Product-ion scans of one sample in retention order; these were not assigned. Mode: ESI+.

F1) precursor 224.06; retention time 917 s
<mz_values>121.32 159.20 163.07 165.15 167.07 177.06 182.93 195.04 205.01 206.05 206.94 224.08</mz_values>
<intensity_values>14 6 5 30 11 6 11 33 6 12 7 1000</intensity_values>

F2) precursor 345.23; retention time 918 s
<mz_values>123.28 135.95 137.14 151.18 179.06 183.02 193.20 197.04 197.51 211.04 246.95 253.16 255.09 256.28 271.06 271.53 299.09 326.32 327.22 327.62 328.09 343.20 343.73 345.13 345.53</mz_values>
<intensity_values>209 34 179 39 128 41 37 466 62 82 51 121 39 65 841 105 118 118 831 95 45 36 53 1000 183</intensity_values>

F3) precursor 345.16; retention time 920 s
<mz_values>137.30 197.04 197.52 271.03 271.47 297.07 313.20</mz_values>
<intensity_values>317 681 40 1000 95 50 72</intensity_values>

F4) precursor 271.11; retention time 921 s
<mz_values>123.24 123.67 137.07 169.95 182.94 197.17 197.67</mz_values>
<intensity_values>787 61 533 142 123 1000 59</intensity_values>

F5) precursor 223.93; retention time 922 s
<mz_values>149.09 153.20 159.20 165.08 179.15 183.01 195.10 200.96 205.11 207.07 224.11</mz_values>
<intensity_values>9 7 7 38 5 6 41 10 19 8 1000</intensity_values>

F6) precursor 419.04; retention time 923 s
<mz_values>123.22 137.16 165.10 179.10 181.13 184.00 197.07 198.94 211.13 213.10 227.04 245.06 271.07 311.20 327.19 329.99 331.20 345.12 345.54 347.20 361.20 362.11 373.13 388.22 389.40 399.93 401.19 419.16</mz_values>
<intensity_values>133 165 164 198 98 166 483 88 169 132 92 83 424 105 108 89 125 1000 107 121 141 121 97 94 186 102 204 124</intensity_values>

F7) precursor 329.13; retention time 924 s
<mz_values>99.42 123.26 137.28 138.21 159.20 165.13 174.98 177.01 179.21 181.06 183.10 197.06 221.14 237.07 250.95 251.47 251.93 252.96 253.39 255.11 255.55 283.20 308.07 310.11 311.14 311.53 321.82 329.19</mz_values>
<intensity_values>232 68 180 61 57 104 557 192 94 85 231 189 59 130 638 66 166 949 167 784 72 63 81 59 500 78 64 1000</intensity_values>

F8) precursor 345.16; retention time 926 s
<mz_values>123.29 124.32 136.95 139.19 197.03 197.50 212.95 213.42 253.07 271.09 271.54 311.07</mz_values>
<intensity_values>205 102 139 161 734 52 896 47 118 1000 80 269</intensity_values>

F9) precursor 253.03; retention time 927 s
<mz_values>98.82 99.41 174.98 175.43 176.06 177.05 177.45</mz_values>
<intensity_values>113 268 1000 84 106 432 50</intensity_values>

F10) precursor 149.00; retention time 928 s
<mz_values>101.43 121.32 122.19 131.21 132.14 149.11</mz_values>
<intensity_values>14 13 15 18 38 1000</intensity_values>

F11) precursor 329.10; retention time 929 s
<mz_values>99.36 137.27 165.11 174.98 175.40 175.96 177.00 181.22 183.04 194.19 197.14 230.02 237.09 239.02 250.96 251.36 252.00 252.98 253.44 253.97 255.11 255.50 283.09 311.21 311.67 329.15</mz_values>
<intensity_values>64 225 66 465 52 69 292 64 235 50 110 59 43 58 421 52 292 1000 89 68 490 61 58 491 44 443</intensity_values>

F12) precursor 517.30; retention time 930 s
<mz_values>209.04 223.07 237.03 239.07 283.05 297.15 311.18 323.19 325.08 329.12 353.19 355.15 357.10 369.25 385.10 387.19 413.21 429.21 443.16 459.07 471.94 481.20 482.11 483.18 488.19 499.12 499.55 500.30</mz_values>
<intensity_values>621 332 152 207 769 354 368 165 295 186 225 165 684 151 222 159 158 199 241 187 152 481 169 217 157 1000 231 174</intensity_values>

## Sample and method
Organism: Heteropterys umbellata
Acquired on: Amazon SL (Bruker Daltonics amaZon series)
Preparation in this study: Dried plant material extracted with 80% ethanol; Shimadzu HPLC, Phenomenex C18 Luna column (250 x 4.6 mm, 5 um); Bruker Amazon SL ion trap, ESI positive, auto MSn.
Run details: method: LC-MS/MS positive ESI, C18, ion trap; extract: ethanol-water (4:1); setting: Minas Gerais, Brazil; material: leaves
Title: Heteropterys umbellata (Malpighiaceae) plant extracts
